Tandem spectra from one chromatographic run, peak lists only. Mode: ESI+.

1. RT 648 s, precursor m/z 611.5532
> 135.001 50
> 184.886 50
> 189.125 51
> 226.947 48
> 227.955 53
> 250.876 69
> 252.879 64
> 254.875 56
> 281.044 45
> 282.320 83
> 327.352 53
> 340.873 44
> 354.376 73
> 359.937 50
> 362.922 64
> 366.897 59
> 404.917 54
> 411.029 50
> 430.921 45
> 431.062 56
> 464.546 54
> 473.413 61
> 482.151 44
> 494.575 100
> 498.660 64
> 506.529 56
> 541.800 49
> 542.791 49
> 548.448 54
> 549.352 49
> 577.326 49
> 577.359 58
> 608.670 51
> 608.749 53
> 609.103 91
> 609.420 58

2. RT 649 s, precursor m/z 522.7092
> 97.063 29
> 135.122 32
> 167.992 28
> 184.887 58
> 205.035 32
> 224.132 27
> 252.880 45
> 268.298 44
> 270.317 99
> 270.877 30
> 271.318 34
> 272.198 34
> 279.222 32
> 318.020 27
> 318.858 26
> 320.863 56
> 330.847 31
> 369.995 31
> 383.829 26
> 388.851 40
> 413.271 26
> 419.316 35
> 430.661 27
> 456.845 30
> 488.814 35
> 490.302 25
> 494.284 26
> 502.078 25
> 512.344 25
> 519.335 54
> 519.457 30
> 520.397 30
> 520.528 31
> 520.576 100
> 520.819 28
> 522.712 61

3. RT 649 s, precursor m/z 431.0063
> 90.977 9
> 149.025 8
> 152.946 9
> 158.965 24
> 184.893 7
> 209.097 7
> 226.950 100
> 227.963 10
> 228.958 7
> 252.874 8
> 254.868 9
> 293.105 8
> 294.944 9
> 312.305 9
> 312.368 9
> 320.860 15
> 362.920 11
> 363.062 8
> 387.167 9
> 388.221 9
> 388.789 7
> 388.836 7
> 389.355 9
> 391.281 9
> 397.798 7
> 428.315 13
> 428.356 16
> 429.190 5
> 429.311 8

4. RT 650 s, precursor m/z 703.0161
> 158.963 65
> 226.952 98
> 227.958 9
> 257.834 10
> 261.136 11
> 287.184 9
> 294.945 12
> 305.201 7
> 320.241 7
> 358.900 10
> 362.927 47
> 364.930 11
> 369.260 9
> 375.391 8
> 430.915 100
> 431.917 11
> 448.974 9
> 467.501 12
> 470.310 9
> 491.378 8
> 498.907 22
> 532.820 8
> 561.369 9
> 562.874 10
> 566.888 20
> 568.909 7
> 634.868 13
> 646.292 7
> 681.057 10
> 692.775 8
> 699.000 9
> 699.484 8
> 701.074 8
> 701.270 9
> 701.394 11
> 701.481 19

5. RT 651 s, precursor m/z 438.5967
> 111.041 67
> 113.148 47
> 183.212 46
> 186.216 54
> 215.256 58
> 242.294 49
> 259.713 42
> 270.319 43
> 271.326 53
> 284.305 48
> 317.172 60
> 343.696 40
> 357.147 34
> 357.954 45
> 362.933 54
> 368.844 54
> 371.165 100
> 371.723 43
> 372.180 34
> 383.133 55
> 389.174 47
> 390.101 43
> 393.354 45
> 400.190 40
> 406.716 63
> 416.189 43
> 423.388 49
> 435.726 48

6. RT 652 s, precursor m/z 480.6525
> 146.987 80
> 158.964 81
> 175.952 78
> 213.121 66
> 221.027 64
> 226.957 100
> 228.271 64
> 242.283 92
> 242.922 66
> 244.267 69
> 256.265 66
> 256.302 69
> 270.314 73
> 308.865 63
> 312.977 92
> 344.121 81
> 379.245 64
> 393.097 64
> 396.208 59
> 413.198 68
> 439.147 64
> 441.292 71
> 442.300 54
> 443.246 68
> 443.980 63
> 472.985 59
> 474.236 92

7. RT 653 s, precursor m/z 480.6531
> 162.942 84
> 215.066 84
> 243.934 78
> 254.250 77
> 256.262 71
> 257.295 80
> 268.098 71
> 346.902 86
> 347.918 100
> 412.120 71
> 441.299 74
> 441.334 92
> 442.297 63
> 443.314 98
> 477.279 90
> 477.473 67
> 478.271 74
> 478.360 90
> 478.501 84

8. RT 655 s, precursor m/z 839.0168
> 158.963 24
> 172.109 9
> 180.043 9
> 217.096 11
> 226.951 100
> 227.956 15
> 228.951 10
> 294.939 19
> 297.989 9
> 317.208 12
> 349.196 9
> 352.139 12
> 355.219 10
> 362.842 9
> 362.869 9
> 362.927 27
> 391.690 12
> 409.301 9
> 430.855 11
> 430.917 28
> 445.276 9
> 456.999 10
> 459.917 11
> 492.826 9
> 498.904 15
> 543.779 10
> 554.367 9
> 566.888 43
> 634.874 13
> 702.864 34
> 706.636 16
> 707.636 9
> 767.553 11
> 770.854 20
> 772.843 10
> 820.802 10

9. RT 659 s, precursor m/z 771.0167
> 133.096 10
> 158.964 39
> 184.885 11
> 197.976 8
> 226.951 100
> 231.135 9
> 280.887 9
> 311.826 9
> 362.924 38
> 364.887 9
> 395.250 8
> 420.828 8
> 420.882 9
> 429.324 9
> 430.914 42
> 494.549 9
> 495.572 9
> 498.899 61
> 498.979 9
> 514.390 8
> 566.888 39
> 566.983 8
> 567.895 11
> 568.894 9
> 634.875 25
> 696.424 10
> 706.628 15
> 707.619 10
> 723.482 13
> 728.091 10
> 735.751 9
> 741.814 11
> 745.493 20
> 758.506 10
> 768.504 9
> 768.550 14

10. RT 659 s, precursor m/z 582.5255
> 153.086 48
> 158.965 49
> 175.960 44
> 200.949 51
> 226.950 52
> 242.922 44
> 270.981 54
> 282.312 46
> 296.339 42
> 307.897 49
> 316.326 43
> 362.925 54
> 430.937 64
> 444.856 44
> 446.881 98
> 446.990 43
> 447.902 43
> 504.372 51
> 536.569 45
> 543.672 42
> 548.345 57
> 551.326 54
> 562.479 100
> 566.907 44
> 578.856 45
> 579.320 44
> 579.380 64
> 580.341 87
> 580.427 64
> 580.515 51
> 580.602 45
> 580.638 67

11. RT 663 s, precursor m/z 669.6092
> 158.963 37
> 174.007 15
> 201.958 18
> 226.951 100
> 227.953 16
> 266.195 22
> 287.181 19
> 300.899 19
> 311.314 18
> 329.194 15
> 362.930 38
> 365.059 18
> 369.895 16
> 388.229 17
> 390.203 16
> 418.942 21
> 430.916 22
> 460.345 16
> 498.900 17
> 530.861 18
> 537.442 20
> 569.436 17
> 600.370 15
> 606.764 16
> 627.344 18
> 634.891 24
> 640.458 16
> 650.097 21
> 651.686 15
> 660.421 18
> 665.487 18
> 666.703 24
> 667.289 15
> 667.417 30
> 667.540 17
> 667.996 15

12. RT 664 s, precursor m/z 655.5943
> 158.964 63
> 184.886 66
> 193.144 57
> 214.172 88
> 226.950 68
> 231.191 62
> 248.866 71
> 252.883 56
> 252.973 69
> 272.198 100
> 285.209 65
> 289.201 54
> 291.157 75
> 299.142 56
> 319.001 53
> 360.198 71
> 399.245 54
> 420.893 57
> 447.894 54
> 450.389 59
> 452.892 54
> 459.487 53
> 488.336 56
> 492.562 66
> 509.408 59
> 522.151 75
> 562.352 68
> 578.944 53
> 617.526 57
> 617.842 63
> 621.468 57
> 622.386 75
> 625.402 74
> 633.114 71
> 652.738 74
> 653.500 99

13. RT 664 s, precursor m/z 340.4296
> 102.090 100
> 184.883 69
> 217.102 69
> 229.237 84
> 254.247 78
> 282.276 80
> 301.134 76
> 321.313 71
> 338.343 63

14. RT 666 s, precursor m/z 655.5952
> 122.097 90
> 125.095 76
> 130.077 95
> 152.042 86
> 158.962 76
> 184.897 81
> 214.156 74
> 226.953 71
> 231.204 100
> 243.174 79
> 301.210 76
> 311.297 83
> 311.924 78
> 332.266 78
> 352.906 79
> 362.925 91
> 385.183 74
> 427.245 95
> 429.271 78
> 429.325 93
> 447.899 78
> 505.401 83
> 521.157 95
> 522.573 76
> 524.832 72
> 540.888 71
> 545.391 86
> 552.313 95
> 558.561 71
> 561.473 71
> 584.495 76
> 587.398 71
> 615.489 72
> 626.910 71
> 651.924 76
> 652.549 71

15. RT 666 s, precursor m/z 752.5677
> 158.966 19
> 171.111 8
> 186.999 8
> 194.113 9
> 199.056 9
> 226.950 22
> 243.937 9
> 247.039 11
> 275.075 8
> 295.693 10
> 331.146 9
> 347.176 10
> 362.925 10
> 372.287 10
> 385.235 8
> 390.333 10
> 397.242 9
> 415.317 8
> 427.920 11
> 461.712 10
> 462.216 8
> 581.368 8
> 584.874 10
> 590.267 8
> 618.267 9
> 655.430 10
> 664.256 10
> 693.358 11
> 709.382 94
> 710.380 76
> 711.378 100
> 712.379 33
> 713.401 11
> 715.493 9
> 715.765 9
> 748.751 8

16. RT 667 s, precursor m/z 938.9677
> 92.016 10
> 153.054 11
> 158.963 17
> 204.110 11
> 218.920 12
> 226.951 100
> 227.958 10
> 227.997 14
> 294.941 10
> 351.177 11
> 358.146 11
> 362.925 18
> 392.884 9
> 410.844 11
> 419.247 10
> 430.910 10
> 433.395 11
> 483.134 10
> 494.567 13
> 506.229 10
> 514.237 12
> 547.386 10
> 572.836 9
> 586.272 9
> 592.817 19
> 595.825 10
> 602.514 11
> 634.881 14
> 702.890 10
> 770.849 26
> 784.859 10
> 810.076 9
> 856.549 9
> 868.082 12
> 936.296 11
> 936.619 10

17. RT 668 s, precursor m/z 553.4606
> 441.217 11
> 442.211 5
> 497.281 100
> 498.284 29
> 499.283 5
> 550.480 4
> 550.629 7
> 551.359 4
> 551.637 4

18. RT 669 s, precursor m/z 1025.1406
> 140.964 6
> 158.963 9
> 213.145 5
> 226.953 30
> 242.923 5
> 243.944 5
> 273.181 7
> 294.934 7
> 306.667 5
> 355.344 5
> 362.927 19
> 378.912 6
> 379.912 7
> 430.917 18
> 431.059 5
> 433.321 5
> 439.494 6
> 493.436 5
> 494.476 6
> 494.567 100
> 495.565 22
> 498.896 8
> 522.612 6
> 523.616 6
> 614.849 6
> 634.870 6
> 660.795 5
> 686.465 5
> 766.915 5
> 851.834 6
> 881.307 8
> 936.292 5
> 953.816 6
> 955.045 5
> 957.790 6
> 991.813 7

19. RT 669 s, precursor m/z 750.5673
> 113.142 8
> 137.130 6
> 158.957 6
> 160.965 6
> 161.018 6
> 186.125 7
> 208.138 7
> 226.949 11
> 253.163 7
> 275.191 8
> 334.264 7
> 335.218 7
> 362.927 10
> 423.299 7
> 430.909 9
> 459.249 6
> 476.923 6
> 495.566 7
> 498.368 7
> 515.891 6
> 540.357 7
> 549.404 6
> 601.171 6
> 611.439 7
> 651.448 6
> 702.844 7
> 709.381 100
> 710.384 35
> 710.728 7
> 711.379 49
> 712.380 18
> 725.835 7
> 746.839 13
> 747.551 8
> 747.848 13
> 748.477 15

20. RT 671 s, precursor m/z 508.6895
> 123.084 82
> 158.961 66
> 196.144 49
> 216.920 48
> 228.821 64
> 238.920 81
> 240.904 59
> 242.293 58
> 243.940 56
> 256.296 42
> 262.262 64
> 263.255 63
> 270.314 64
> 274.797 49
> 285.329 51
> 306.897 58
> 359.201 53
> 362.921 56
> 371.161 58
> 372.168 38
> 372.966 48
> 392.903 62
> 413.874 52
> 421.502 84
> 437.353 49
> 439.151 100
> 440.156 63
> 464.503 58
> 469.313 52
> 470.344 67
> 471.385 49
> 480.557 52
> 483.952 49
> 506.461 44
> 506.563 88

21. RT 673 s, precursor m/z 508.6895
> 158.965 36
> 188.102 43
> 195.064 36
> 226.950 37
> 252.882 48
> 261.035 37
> 271.309 52
> 306.861 49
> 362.936 36
> 371.161 100
> 372.044 52
> 389.884 39
> 410.480 34
> 432.901 41
> 437.234 37
> 438.258 41
> 439.154 65
> 442.316 41
> 450.075 35
> 453.174 34
> 469.326 30
> 506.380 37
> 506.541 37

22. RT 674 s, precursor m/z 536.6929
> 95.085 51
> 187.149 44
> 200.947 51
> 216.929 59
> 282.317 62
> 284.289 90
> 284.334 63
> 284.808 48
> 285.288 41
> 295.255 48
> 318.804 78
> 336.940 59
> 340.355 37
> 371.172 33
> 404.920 52
> 426.332 49
> 439.509 51
> 441.304 43
> 453.787 38
> 471.787 51
> 489.809 100
> 492.554 51
> 495.288 44
> 503.246 51
> 520.583 44
> 533.036 51
> 533.332 48
> 533.854 65
> 534.323 52
> 534.355 57
> 534.552 36
> 534.600 42
> 534.794 33

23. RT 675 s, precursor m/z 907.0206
> 158.958 11
> 226.950 100
> 227.964 12
> 263.046 6
> 294.937 10
> 316.199 8
> 329.234 7
> 330.181 7
> 350.879 7
> 362.927 15
> 397.223 7
> 409.156 6
> 430.911 23
> 447.896 7
> 453.057 8
> 456.842 9
> 475.954 7
> 494.577 7
> 498.903 24
> 516.130 8
> 522.360 10
> 566.889 11
> 567.884 7
> 570.087 6
> 634.882 17
> 667.933 7
> 702.861 10
> 770.854 27
> 787.823 7
> 809.052 7
> 838.867 7
> 870.829 7
> 903.564 11
> 904.427 9
> 904.578 8
> 904.691 10

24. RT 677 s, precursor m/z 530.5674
> 158.966 40
> 160.962 15
> 217.786 14
> 226.953 100
> 226.990 15
> 227.962 19
> 256.963 18
> 258.906 14
> 262.250 15
> 265.961 15
> 284.759 17
> 318.308 16
> 324.787 18
> 350.820 23
> 350.868 14
> 374.922 15
> 391.258 14
> 397.953 15
> 427.353 14
> 430.915 15
> 449.300 15
> 485.820 18
> 497.334 15
> 514.090 19
> 526.836 15
> 527.295 14
> 527.423 15
> 527.565 22
> 528.417 15
> 528.550 15

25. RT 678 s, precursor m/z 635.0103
> 158.964 35
> 158.994 8
> 159.968 7
> 179.064 6
> 185.130 5
> 226.950 74
> 227.956 5
> 294.945 6
> 318.095 5
> 320.872 5
> 362.923 100
> 364.945 7
> 381.924 5
> 430.914 21
> 431.917 15
> 434.959 5
> 435.943 5
> 440.286 5
> 482.546 5
> 498.900 11
> 499.452 6
> 536.585 5
> 564.897 5
> 566.885 10
> 566.937 6
> 598.885 5
> 599.420 6
> 608.510 6
> 614.429 6
> 631.440 6
> 632.106 12
> 632.544 11
> 632.878 6
> 633.121 7
> 633.172 5
> 633.416 13

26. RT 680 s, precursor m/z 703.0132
> 44.949 7
> 158.964 32
> 159.972 9
> 177.126 7
> 226.768 7
> 226.952 81
> 227.956 15
> 237.106 7
> 243.168 8
> 252.880 12
> 254.282 7
> 271.143 8
> 294.938 9
> 296.906 8
> 362.926 17
> 362.970 8
> 400.187 8
> 430.913 100
> 431.915 13
> 431.949 9
> 498.910 19
> 500.939 8
> 525.862 9
> 528.193 10
> 566.893 19
> 570.482 7
> 580.271 8
> 584.872 9
> 613.917 8
> 669.471 7
> 698.985 26
> 699.353 9
> 699.497 23
> 699.989 21
> 700.483 9
> 701.419 10

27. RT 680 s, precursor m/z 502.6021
> 156.921 47
> 158.944 48
> 184.890 93
> 226.959 84
> 227.952 100
> 227.977 43
> 228.953 37
> 252.872 63
> 320.865 79
> 322.007 46
> 363.928 40
> 364.926 48
> 371.164 66
> 386.851 44
> 388.843 64
> 403.226 49
> 434.353 48
> 437.233 29
> 460.341 48
> 499.328 40
> 500.231 43
> 500.362 85
> 500.520 69
> 502.601 54

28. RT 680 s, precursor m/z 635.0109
> 117.097 8
> 147.054 8
> 158.963 51
> 159.964 6
> 199.093 7
> 226.951 100
> 227.954 11
> 252.881 8
> 294.936 9
> 312.977 7
> 322.318 7
> 337.261 7
> 362.926 68
> 382.375 7
> 386.174 7
> 430.913 43
> 430.980 7
> 431.911 11
> 432.853 6
> 458.405 7
> 469.031 7
> 488.376 6
> 498.904 14
> 536.564 9
> 537.267 8
> 556.779 7
> 565.910 7
> 568.972 6
> 569.322 11
> 569.470 6
> 599.869 6
> 631.101 6
> 632.418 7
> 632.468 8
> 633.110 7
> 633.419 27

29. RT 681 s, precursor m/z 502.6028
> 158.994 26
> 159.965 29
> 184.887 53
> 226.948 68
> 227.953 31
> 252.877 30
> 269.968 36
> 270.239 29
> 271.241 27
> 296.936 30
> 301.189 26
> 302.178 28
> 320.868 32
> 322.850 27
> 345.755 38
> 362.915 28
> 363.927 46
> 365.063 25
> 369.196 27
> 388.850 29
> 389.858 27
> 390.856 34
> 403.393 32
> 420.879 27
> 435.176 22
> 436.254 28
> 450.372 25
> 463.180 32
> 499.279 35
> 499.363 63
> 499.399 34
> 499.732 27
> 500.307 30
> 500.517 100

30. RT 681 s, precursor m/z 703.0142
> 87.007 13
> 158.964 55
> 159.012 10
> 179.067 12
> 190.166 10
> 226.952 95
> 228.960 17
> 237.161 12
> 294.942 22
> 297.091 14
> 362.928 14
> 372.963 11
> 383.134 11
> 403.693 12
> 404.785 11
> 411.251 11
> 413.268 11
> 430.912 100
> 431.911 10
> 432.918 13
> 498.902 30
> 499.208 10
> 533.340 10
> 535.253 10
> 548.388 11
> 566.884 37
> 606.235 12
> 634.884 10
> 669.953 17
> 698.990 54
> 699.496 30
> 699.985 18
> 700.506 19
> 700.680 14
> 701.266 14
> 701.439 10

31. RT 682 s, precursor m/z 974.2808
> 158.965 5
> 200.167 6
> 220.171 6
> 226.951 36
> 270.982 5
> 294.940 8
> 362.927 25
> 416.482 5
> 430.912 15
> 438.510 5
> 492.425 5
> 493.525 6
> 494.029 7
> 494.564 100
> 494.714 5
> 495.569 32
> 496.571 6
> 498.368 5
> 498.900 9
> 531.898 6
> 566.896 18
> 569.978 5
> 593.385 5
> 605.584 5
> 634.877 10
> 636.894 5
> 651.453 5
> 657.311 5
> 669.184 5
> 702.858 10
> 770.843 9
> 771.838 6
> 838.839 6
> 893.927 5
> 907.808 8
> 971.750 7

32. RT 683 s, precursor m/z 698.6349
> 88.958 15
> 103.075 12
> 117.093 20
> 158.961 59
> 214.137 14
> 226.950 100
> 242.923 16
> 294.937 34
> 299.197 16
> 341.226 16
> 349.900 20
> 362.925 25
> 363.920 13
> 378.277 14
> 429.272 13
> 430.915 72
> 439.310 13
> 456.252 15
> 466.311 13
> 486.333 13
> 491.321 14
> 494.559 12
> 496.823 13
> 498.900 22
> 499.913 16
> 531.362 14
> 534.420 13
> 549.367 13
> 566.887 23
> 577.370 13
> 647.796 13
> 659.460 13
> 669.461 24
> 673.127 13
> 694.442 13
> 696.632 27

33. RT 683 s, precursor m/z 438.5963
> 140.143 14
> 158.152 15
> 187.000 13
> 209.080 15
> 242.275 15
> 253.872 15
> 282.326 11
> 296.765 13
> 301.203 12
> 316.157 15
> 322.866 14
> 350.335 12
> 365.173 15
> 367.073 20
> 370.121 13
> 371.163 100
> 423.217 12
> 436.208 13

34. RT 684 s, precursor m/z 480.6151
> 102.094 14
> 116.107 12
> 138.956 11
> 158.967 13
> 172.170 11
> 219.177 11
> 228.236 21
> 229.234 13
> 239.130 11
> 254.279 10
> 256.264 100
> 257.268 21
> 258.276 10
> 259.070 10
> 270.287 14
> 270.323 10
> 284.287 14
> 285.293 12
> 299.321 10
> 305.974 13
> 314.895 10
> 323.773 12
> 324.060 11
> 326.342 19
> 327.338 14
> 340.364 12
> 343.225 9
> 347.051 10
> 368.378 11
> 424.471 12
> 449.106 10
> 469.276 11
> 472.705 10
> 477.345 11
> 478.319 13
> 478.513 11

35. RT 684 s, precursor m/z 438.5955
> 158.155 32
> 190.076 22
> 212.927 25
> 279.160 35
> 301.176 23
> 304.979 22
> 330.988 22
> 358.151 24
> 371.159 100
> 372.167 34
> 391.172 25
> 391.219 22
> 399.197 27
> 406.942 22

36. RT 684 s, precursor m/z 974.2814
> 111.115 6
> 158.963 9
> 200.961 6
> 226.952 38
> 227.951 8
> 258.958 7
> 269.935 7
> 362.928 10
> 364.923 6
> 366.894 6
> 401.937 11
> 430.916 16
> 431.960 6
> 432.969 6
> 439.177 7
> 469.936 6
> 494.471 6
> 494.565 100
> 495.570 50
> 496.340 6
> 496.572 22
> 498.903 14
> 566.898 7
> 567.903 10
> 635.866 6
> 702.865 11
> 703.702 6
> 703.858 6
> 706.629 8
> 770.868 8
> 771.866 6
> 838.836 22
> 889.762 7
> 906.826 6
> 907.842 7
> 921.019 6

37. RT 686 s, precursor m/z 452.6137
> 184.895 90
> 215.251 59
> 226.244 67
> 286.987 60
> 371.153 100
> 377.880 56
> 383.104 86
> 386.199 65
> 409.049 62
> 409.230 70
> 413.260 83
> 450.264 64

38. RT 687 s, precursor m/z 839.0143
> 156.985 7
> 158.965 7
> 160.971 7
> 166.126 7
> 216.925 6
> 226.880 6
> 226.951 100
> 228.954 9
> 285.086 6
> 294.937 19
> 295.948 8
> 308.944 6
> 322.180 6
> 345.221 7
> 348.422 8
> 362.929 24
> 394.285 8
> 430.919 28
> 441.334 9
> 457.820 6
> 494.582 12
> 498.901 14
> 500.902 8
> 505.329 6
> 529.024 7
> 566.884 29
> 593.283 9
> 602.829 8
> 635.548 8
> 635.879 6
> 692.833 7
> 702.864 17
> 823.023 8
> 834.283 6
> 834.820 8
> 835.588 7

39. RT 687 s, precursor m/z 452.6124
> 158.963 49
> 226.952 79
> 228.273 100
> 259.020 51
> 320.871 63
> 323.024 56
> 347.157 65
> 383.101 51
> 407.133 62
> 433.262 61
> 450.294 77

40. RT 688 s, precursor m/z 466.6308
> 158.968 53
> 215.258 41
> 226.952 47
> 237.196 45
> 242.221 47
> 242.286 100
> 265.957 48
> 270.320 54
> 271.318 52
> 329.179 48
> 330.255 74
> 386.990 46
> 463.767 47
> 464.253 51
> 464.520 87

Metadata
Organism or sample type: Cyanobacteria
Instrument: maXis
Preparation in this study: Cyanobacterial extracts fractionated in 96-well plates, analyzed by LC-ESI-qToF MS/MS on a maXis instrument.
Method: LC-ESI-qToF MS/MS, maXis
Title: Cyanobacteria
Accession: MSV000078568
